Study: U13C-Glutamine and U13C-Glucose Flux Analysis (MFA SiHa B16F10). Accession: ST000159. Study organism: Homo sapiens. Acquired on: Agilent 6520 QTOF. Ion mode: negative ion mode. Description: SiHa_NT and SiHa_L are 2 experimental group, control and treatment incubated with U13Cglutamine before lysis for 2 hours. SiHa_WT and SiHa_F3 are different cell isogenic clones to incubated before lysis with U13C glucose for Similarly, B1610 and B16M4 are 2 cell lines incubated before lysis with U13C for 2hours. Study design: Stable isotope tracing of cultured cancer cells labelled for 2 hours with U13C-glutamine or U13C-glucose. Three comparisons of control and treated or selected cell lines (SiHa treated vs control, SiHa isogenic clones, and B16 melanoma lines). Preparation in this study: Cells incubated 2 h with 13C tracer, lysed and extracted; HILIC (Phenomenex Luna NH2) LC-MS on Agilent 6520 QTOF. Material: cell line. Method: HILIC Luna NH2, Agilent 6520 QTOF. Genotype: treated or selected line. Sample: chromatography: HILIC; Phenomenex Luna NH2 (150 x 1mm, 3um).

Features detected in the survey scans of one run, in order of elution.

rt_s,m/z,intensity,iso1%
449,849.603,1.1e3,-
449,842.563,1.1e3,-
450,758.502,2.2e3,48
450,280.025,1.7e3,-
450,616.430,1.7e3,-
450,352.087,1.7e3,-
450,392.289,1.1e3,-
450,281.246,9.3e2,-
451,117.057,1.9e3,-
452,849.608,1.1e3,-
452,390.813,1.1e3,-
452,785.519,9.3e2,-
454,717.526,2.2e3,-
454,487.081,1.5e3,30
455,811.531,2.5e3,-
455,848.615,1.5e3,-
455,256.093,9.9e2,-
455,174.059,9.4e2,-
456,182.072,3.0e3,-
456,384.125,2.0e3,-
456,719.532,1.1e3,-
458,136.936,2.2e3,-
458,158.081,1.8e3,-
458,272.099,1.5e3,-
458,796.552,9.5e2,-
459,485.082,1.4e3,-
459,171.137,1.3e3,-
459,131.071,1.0e3,-
459,772.517,9.6e2,-
460,177.040,2.2e3,-
461,868.603,1.1e3,-
461,205.157,1.0e3,-
462,407.156,2.4e3,-
462,840.560,2.3e3,-
462,388.814,1.7e3,-
462,284.266,1.1e3,-
464,848.604,1.5e3,-
464,173.095,1.5e3,-
464,148.043,1.5e3,-
465,218.021,2.4e3,-
